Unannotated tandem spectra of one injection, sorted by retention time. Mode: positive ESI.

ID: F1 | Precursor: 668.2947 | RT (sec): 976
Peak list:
587.357[100]
588.337[20]
586.331[10]
586.742[8]
611.304[5]
536.209[5]
597.241[4]
589.291[3]
633.366[3]
385.053[2]
408.990[2]
531.209[2]
634.397[2]
443.054[2]
283.116[1]
666.426[1]
625.463[1]

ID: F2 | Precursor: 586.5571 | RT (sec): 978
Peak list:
530.230[100]
474.097[59]
475.186[37]
530.575[28]
326.299[22]
531.171[16]
568.486[13]
403.084[13]
443.991[12]
308.022[10]
556.303[9]
400.022[8]
482.334[7]
305.304[7]
296.053[6]
476.254[6]
353.116[6]
242.865[6]
258.022[5]
569.423[5]
502.241[4]
328.209[3]
352.209[3]
220.928[2]
520.235[1]

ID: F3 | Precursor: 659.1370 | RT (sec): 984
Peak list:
321.201[100]
377.055[56]
318.902[41]
319.137[38]
597.304[38]
398.178[23]
640.459[20]
378.008[19]
534.272[16]
491.995[16]
297.178[16]
612.280[16]
348.959[13]
317.053[13]
283.115[10]
559.396[9]
380.210[7]
459.116[7]
657.149[7]
601.334[7]
429.303[7]
319.994[6]
338.209[6]
374.991[6]
547.241[6]
503.210[5]
339.146[5]
379.114[5]

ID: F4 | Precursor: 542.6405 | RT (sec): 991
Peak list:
354.196[100]
355.188[75]
468.146[73]
469.423[64]
356.084[42]
462.960[42]
470.103[41]
512.120[32]
296.178[32]
476.115[29]
526.319[28]
201.959[24]
524.342[24]
499.218[22]
327.991[21]
450.084[18]
471.271[18]
475.241[17]
499.468[16]
442.115[12]
460.180[9]
498.204[9]
338.270[6]
418.240[6]
256.048[5]
257.173[4]
266.111[4]

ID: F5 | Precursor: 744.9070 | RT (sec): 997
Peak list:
664.300[100]
665.371[48]
608.294[28]
663.517[14]
663.309[10]
698.084[9]
540.084[9]
460.053[9]
550.834[8]
543.085[8]
346.897[7]
418.960[7]
510.959[6]
727.430[5]
561.365[4]
666.459[4]
551.109[4]
637.515[4]
501.146[4]
699.241[4]
675.397[4]
520.177[4]
727.116[4]
489.010[4]
637.303[3]
639.397[3]
609.400[3]
728.709[3]

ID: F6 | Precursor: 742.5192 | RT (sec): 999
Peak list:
663.361[100]
664.471[38]
608.333[18]
607.186[15]
661.386[10]
327.719[7]
441.110[7]
607.348[6]
657.745[5]
674.540[5]
459.182[5]
659.282[4]
461.017[4]
585.267[4]
432.017[4]
722.398[4]
665.033[3]
657.501[3]
496.022[3]
557.211[2]
740.503[2]
552.120[2]
442.029[2]
551.115[2]
709.428[2]
695.619[2]
321.084[2]
439.147[2]

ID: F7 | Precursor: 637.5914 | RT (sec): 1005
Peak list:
618.673[100]
619.499[85]
354.160[65]
276.085[64]
408.834[52]
567.053[42]
349.022[41]
368.959[36]
356.990[29]
620.552[29]
358.960[29]
309.928[26]
554.148[24]
469.022[22]
264.991[22]
593.992[20]
618.463[20]
484.272[20]
283.991[16]
621.085[15]
495.240[14]
381.927[14]
385.991[11]
535.457[10]
553.365[10]
618.241[9]
337.085[6]
556.854[5]

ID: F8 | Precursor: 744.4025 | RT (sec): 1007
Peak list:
663.413[100]
664.440[29]
442.128[16]
637.420[14]
460.184[10]
665.376[8]
607.412[7]
683.396[7]
441.185[7]
662.818[6]
432.228[6]
459.106[6]
666.345[5]
657.531[5]
699.175[5]
607.092[5]
438.991[5]
469.053[5]
640.366[4]
608.324[4]
603.249[4]
660.367[4]
727.385[4]
675.428[4]
593.241[3]
507.179[3]
436.928[3]
377.272[3]

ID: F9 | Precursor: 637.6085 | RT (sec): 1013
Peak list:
555.334[100]
228.928[89]
618.460[69]
301.241[60]
358.241[57]
538.046[49]
214.990[36]
337.272[35]
549.366[34]
619.428[31]
367.178[25]
556.147[21]
594.116[20]
554.046[14]
314.927[13]
400.236[9]
266.923[7]
510.079[7]
605.972[7]
464.137[3]
596.449[3]
380.104[3]

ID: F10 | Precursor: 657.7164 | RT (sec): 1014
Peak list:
459.045[100]
319.096[98]
375.030[82]
641.398[80]
640.509[68]
308.959[58]
639.368[57]
265.022[56]
638.961[53]
313.116[52]
638.469[47]
611.428[47]
338.084[45]
640.127[41]
320.147[39]
372.959[32]
593.365[30]
612.178[30]
618.303[29]
504.022[23]
350.209[21]
408.054[20]
375.166[20]
394.333[15]
533.364[14]
321.052[10]
600.424[8]
376.926[8]

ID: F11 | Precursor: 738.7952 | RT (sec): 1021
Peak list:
558.396[100]
276.126[61]
559.399[51]
576.436[42]
560.421[31]
259.067[21]
577.434[20]
277.086[13]
294.123[8]
561.541[8]
260.098[6]
300.141[5]
456.111[5]
691.318[5]
546.370[5]
338.159[4]
340.118[3]
575.513[3]
397.118[3]
396.075[2]
578.211[2]
720.771[2]
656.401[2]
379.095[2]
342.107[2]
570.334[1]
540.371[1]
381.240[1]

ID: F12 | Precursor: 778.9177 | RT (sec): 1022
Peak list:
496.210[100]
616.440[50]
598.428[47]
760.533[46]
348.106[29]
463.186[24]
497.183[23]
599.509[18]
759.429[17]
617.464[16]
696.176[14]
418.150[14]
526.212[13]
506.188[9]
695.619[9]
695.255[9]
666.397[9]
634.304[8]
242.897[7]
404.303[7]
414.994[7]
760.646[7]
439.053[7]
437.084[7]
370.960[7]
524.158[6]
601.615[6]
245.897[6]

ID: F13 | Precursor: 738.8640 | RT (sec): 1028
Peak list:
558.461[100]
559.390[36]
576.384[35]
276.133[34]
560.421[26]
259.103[20]
300.179[16]
577.411[10]
277.124[9]
561.428[5]
294.174[5]
396.254[5]
576.568[4]
396.055[4]
560.617[3]
260.107[3]
720.716[2]
691.367[2]
301.150[2]
718.491[2]
547.366[1]
278.144[1]
546.264[1]
456.173[1]
247.134[1]
545.335[1]
562.413[1]
366.219[1]

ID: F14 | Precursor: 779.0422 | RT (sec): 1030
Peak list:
496.135[100]
616.442[52]
497.129[39]
760.592[29]
598.405[26]
392.023[11]
375.102[10]
600.241[10]
659.459[10]
743.307[9]
732.563[9]
761.535[8]
334.334[8]
714.585[8]
404.147[8]
463.051[7]
325.085[6]
716.119[6]
598.696[5]
507.144[5]
761.240[5]
497.959[5]
697.432[5]
635.304[5]
618.517[5]
253.147[4]
506.116[4]
348.070[4]

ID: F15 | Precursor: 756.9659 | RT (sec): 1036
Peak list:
738.542[100]
739.535[41]
576.414[30]
577.318[10]
558.459[3]
577.607[3]
559.469[2]
594.525[1]
737.851[1]
575.919[1]
593.834[1]
740.456[1]

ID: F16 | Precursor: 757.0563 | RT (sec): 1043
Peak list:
738.497[100]
739.492[44]
576.435[25]
577.344[9]
740.577[6]
737.407[2]
559.546[2]
577.030[2]
594.920[1]
577.663[1]

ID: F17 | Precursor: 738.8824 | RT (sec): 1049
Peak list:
558.415[100]
559.486[62]
276.113[45]
576.428[34]
560.448[24]
259.126[24]
300.117[16]
577.440[14]
277.021[7]
260.148[7]
720.524[5]
395.961[5]
561.492[4]
457.147[4]
439.124[4]
338.144[4]
562.448[4]
578.416[3]
336.366[3]
295.022[3]
655.225[3]
450.116[3]
557.274[3]
546.212[3]
238.991[3]
546.405[3]
667.086[3]
306.929[2]

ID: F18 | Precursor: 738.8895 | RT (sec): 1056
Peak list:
558.397[100]
276.085[42]
259.057[29]
576.458[27]
559.430[20]
277.021[16]
577.347[15]
560.354[13]
300.085[11]
294.290[10]
366.087[9]
396.189[9]
382.147[8]
390.178[7]
561.358[7]
575.928[6]
719.742[6]
481.367[6]
424.272[5]
546.407[5]
397.117[5]
702.834[5]
720.616[4]
267.022[4]
678.085[4]
694.241[3]
587.710[3]
692.365[3]

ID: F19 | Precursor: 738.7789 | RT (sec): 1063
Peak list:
558.394[100]
559.349[52]
576.341[36]
300.174[27]
674.242[20]
259.149[20]
276.053[15]
693.023[15]
716.740[15]
721.684[12]
546.343[11]
691.366[11]
396.178[10]
217.022[10]
277.115[9]
693.372[9]
578.428[8]
617.273[7]
716.969[6]
656.271[6]
319.209[5]
679.710[5]
696.897[5]
577.396[5]
340.116[4]
498.803[4]
721.428[4]
395.114[3]

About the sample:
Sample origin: Fungi
Instrument: amaZon X
Preparation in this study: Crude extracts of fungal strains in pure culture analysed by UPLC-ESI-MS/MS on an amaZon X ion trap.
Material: crude extract of pure fungal culture
Method: UPLC-ESI-MS/MS, amaZon X
Setting: root endosphere isolate
Project: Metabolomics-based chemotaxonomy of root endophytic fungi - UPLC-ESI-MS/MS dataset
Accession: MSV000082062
